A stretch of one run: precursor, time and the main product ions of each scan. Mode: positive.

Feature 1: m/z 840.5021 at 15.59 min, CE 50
442.2348 (39); 538.2262 (48); 553.3073 (52); 621.3369 (43); 654.3586 (70); 671.6345 (38); 749.4388 (58); 767.4454 (100); 768.4603 (39); 795.4322 (43); 806.4349 (32); 808.4404 (45); 821.4725 (49); 831.4695 (47)

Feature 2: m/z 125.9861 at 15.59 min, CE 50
84.9601 (41); 88.9327 (38); 108.0445 (100)

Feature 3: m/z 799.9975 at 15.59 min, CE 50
654.3552 (100)

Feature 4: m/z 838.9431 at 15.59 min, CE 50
110.0712 (100); 120.0814 (44); 129.1026 (50); 788.8806 (18)

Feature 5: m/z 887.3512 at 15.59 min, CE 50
93.0453 (28); 97.9182 (26); 110.0716 (100); 120.0812 (45); 129.1028 (40); 174.8007 (24); 240.8825 (26); 370.7162 (24); 875.1760 (32)

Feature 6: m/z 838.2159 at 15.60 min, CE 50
110.0716 (100); 129.1027 (30); 136.0749 (31); 704.9844 (32)

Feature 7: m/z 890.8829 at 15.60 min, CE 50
400.1621 (24); 441.1937 (23); 445.2073 (20); 466.2781 (24); 467.1887 (27); 484.2844 (21); 497.2119 (21); 524.2458 (30); 538.2267 (23); 546.2657 (21); 553.3099 (51); 620.8506 (19); 637.3192 (27); 654.3574 (100); 655.3616 (28); 656.3660 (28); 726.3833 (20); 749.4438 (27); 750.4293 (21); 767.4431 (100); 768.4540 (43); 772.4262 (32); 772.9269 (32); 813.4250 (34); 820.4921 (30); 866.5103 (39); 867.5048 (20)

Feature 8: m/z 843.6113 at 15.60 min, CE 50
522.3045 (41); 524.2476 (40); 654.3563 (100); 767.4477 (82); 818.9497 (41); 832.8864 (48)

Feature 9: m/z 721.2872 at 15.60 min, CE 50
503.8957 (100)

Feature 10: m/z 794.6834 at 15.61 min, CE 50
110.0717 (100); 125.1552 (44); 154.3689 (41); 164.4614 (45); 228.4364 (57); 367.3758 (60)

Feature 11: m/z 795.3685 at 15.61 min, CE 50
84.0812 (67); 86.0965 (76); 110.0715 (100); 381.6827 (73); 538.2692 (70); 667.3572 (92); 770.2367 (64)

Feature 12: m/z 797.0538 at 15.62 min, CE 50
412.2213 (19); 445.2115 (24); 466.2798 (22); 467.1893 (49); 538.2221 (32); 546.2656 (22); 553.3085 (51); 593.3413 (21); 621.3557 (23); 636.8508 (23); 637.3295 (31); 654.3580 (100); 655.3598 (48); 656.3691 (23); 667.3600 (23); 693.3873 (27); 708.3484 (26); 728.3961 (19); 749.4543 (28); 750.4406 (19); 767.4440 (94); 768.4469 (38); 772.4217 (46); 773.4307 (30); 775.4321 (29); 795.4105 (19)

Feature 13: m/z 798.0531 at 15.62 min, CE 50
631.0153 (80); 654.3575 (100); 731.4310 (58)

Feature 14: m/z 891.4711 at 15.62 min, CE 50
400.1646 (32); 425.2191 (28); 441.1918 (31); 450.2770 (33); 467.1872 (42); 468.1973 (24); 477.2524 (27); 484.2868 (43); 495.2468 (24); 497.2227 (24); 524.2474 (56); 529.2579 (29); 538.2267 (36); 541.2939 (26); 546.2578 (31); 553.3125 (84); 554.2983 (26); 577.3210 (25); 587.3377 (26); 637.3330 (35); 654.3586 (100); 656.3632 (33); 749.4445 (38); 767.4492 (94); 768.4496 (62); 772.9227 (45); 807.4219 (51); 813.4103 (33); 820.4762 (46); 823.4305 (34); 836.6965 (27); 866.5101 (39); 867.5110 (62)

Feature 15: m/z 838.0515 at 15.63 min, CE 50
110.0717 (100); 225.2376 (33); 270.8987 (29); 278.7657 (28); 302.9033 (31)

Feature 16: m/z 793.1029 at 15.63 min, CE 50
110.0715 (100); 206.8169 (72); 249.9532 (75); 325.8702 (89); 715.4769 (83)

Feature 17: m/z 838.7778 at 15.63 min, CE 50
110.0711 (100); 120.0808 (27); 129.1024 (38); 325.1579 (14)

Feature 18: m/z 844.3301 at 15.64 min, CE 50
467.1881 (88); 654.3600 (100); 672.0413 (60); 735.8615 (73); 767.4439 (97); 772.4185 (82); 772.9304 (79)

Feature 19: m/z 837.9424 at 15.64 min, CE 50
110.0718 (100); 120.2588 (35); 185.5157 (35); 294.4850 (33); 537.5037 (39)

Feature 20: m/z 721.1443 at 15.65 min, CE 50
534.1099 (100); 718.7687 (95)

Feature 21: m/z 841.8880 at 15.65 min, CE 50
441.1966 (26); 445.2137 (18); 449.2492 (19); 466.2778 (22); 467.1912 (39); 484.2818 (19); 524.2462 (35); 546.2600 (24); 553.3131 (39); 554.2878 (36); 582.2972 (22); 636.8526 (19); 637.3341 (21); 654.3571 (100); 655.3580 (33); 656.3826 (20); 693.3696 (25); 728.9083 (24); 749.4511 (29); 750.4359 (26); 767.4433 (86); 768.4458 (43); 769.4445 (18); 772.4362 (24); 772.9310 (30); 773.4252 (22); 773.6933 (19); 775.4304 (23); 813.4305 (19); 820.4716 (31)

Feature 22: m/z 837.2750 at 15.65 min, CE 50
110.0710 (100); 120.0821 (22); 129.1032 (19); 288.9589 (18); 332.2688 (18); 399.3139 (17)

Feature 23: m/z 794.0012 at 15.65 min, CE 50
99.6151 (60); 110.0722 (75); 128.8155 (67); 209.1788 (62); 228.4278 (100); 376.0581 (70)

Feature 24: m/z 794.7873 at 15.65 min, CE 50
110.0715 (100); 146.1037 (57); 289.3013 (44); 312.1676 (50); 367.9867 (77)

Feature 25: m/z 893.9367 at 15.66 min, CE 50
427.5595 (56); 654.3589 (100); 767.4424 (92)

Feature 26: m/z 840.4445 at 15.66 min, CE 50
423.1994 (34); 467.1880 (40); 499.2849 (30); 524.2480 (50); 553.3132 (58); 595.3270 (32); 637.3271 (52); 654.3539 (100); 656.3575 (40); 693.3762 (30); 749.4429 (42); 767.4483 (82); 772.4235 (50); 831.1363 (42)

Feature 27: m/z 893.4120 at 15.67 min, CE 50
400.1645 (36); 654.3609 (79); 655.3627 (53); 678.3486 (40); 767.4396 (100); 866.4951 (54)

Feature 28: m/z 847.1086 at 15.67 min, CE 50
484.7568 (40); 538.2296 (50); 654.3575 (100); 808.3009 (50)

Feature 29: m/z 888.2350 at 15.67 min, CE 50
93.0442 (22); 110.0712 (100); 120.0808 (30); 129.1026 (36)

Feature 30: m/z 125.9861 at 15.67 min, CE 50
44.2708 (35); 90.6316 (40); 108.0444 (100)

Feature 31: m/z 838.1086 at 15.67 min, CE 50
110.0713 (100); 120.0810 (36); 143.8571 (32); 469.8398 (29); 775.5399 (34)

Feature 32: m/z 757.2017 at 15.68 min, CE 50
405.2943 (26); 458.2707 (28); 467.1858 (30); 476.2690 (36); 494.2716 (29); 553.3104 (40); 637.3245 (43); 654.3604 (100); 713.4023 (54); 750.4254 (41)

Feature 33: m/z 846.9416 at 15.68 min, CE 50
767.4420 (91); 768.4460 (100)

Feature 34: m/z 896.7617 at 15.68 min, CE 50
471.2642 (76); 475.1649 (63); 553.3163 (75); 614.3330 (77); 654.3672 (97); 771.4041 (81); 773.4276 (82); 828.4335 (100); 832.2743 (76)

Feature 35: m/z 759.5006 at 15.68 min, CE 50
629.5767 (57); 757.1923 (100)

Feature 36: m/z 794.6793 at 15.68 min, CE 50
110.0714 (100); 148.9129 (63); 188.7919 (52); 273.1391 (57); 278.2886 (69); 367.0406 (66); 563.9550 (60)

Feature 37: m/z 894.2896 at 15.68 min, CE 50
538.2181 (90); 610.3096 (86); 767.4559 (100)

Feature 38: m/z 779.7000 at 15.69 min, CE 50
567.3669 (100)

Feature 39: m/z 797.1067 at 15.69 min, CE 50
400.1613 (23); 405.2281 (17); 453.2156 (17); 467.1903 (37); 524.2491 (21); 538.2239 (20); 553.3091 (45); 554.2982 (22); 593.3311 (25); 637.3423 (33); 654.3591 (100); 655.3607 (30); 656.3581 (27); 656.8713 (30); 693.3840 (24); 708.3448 (17); 726.3884 (19); 749.4446 (28); 750.4314 (23); 767.4443 (88); 768.4442 (44); 772.4206 (30); 772.9265 (25); 773.4168 (18); 773.9467 (19); 775.4327 (16); 791.4086 (22)

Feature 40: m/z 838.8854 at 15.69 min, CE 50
436.8805 (100)

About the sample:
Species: Homo sapiens (uninfected)
Instrument: Thermo Orbitrap Exploris 240
Time: 12 h
Health: uninfected
Dose: 41 µM
Material: red blood cells
Run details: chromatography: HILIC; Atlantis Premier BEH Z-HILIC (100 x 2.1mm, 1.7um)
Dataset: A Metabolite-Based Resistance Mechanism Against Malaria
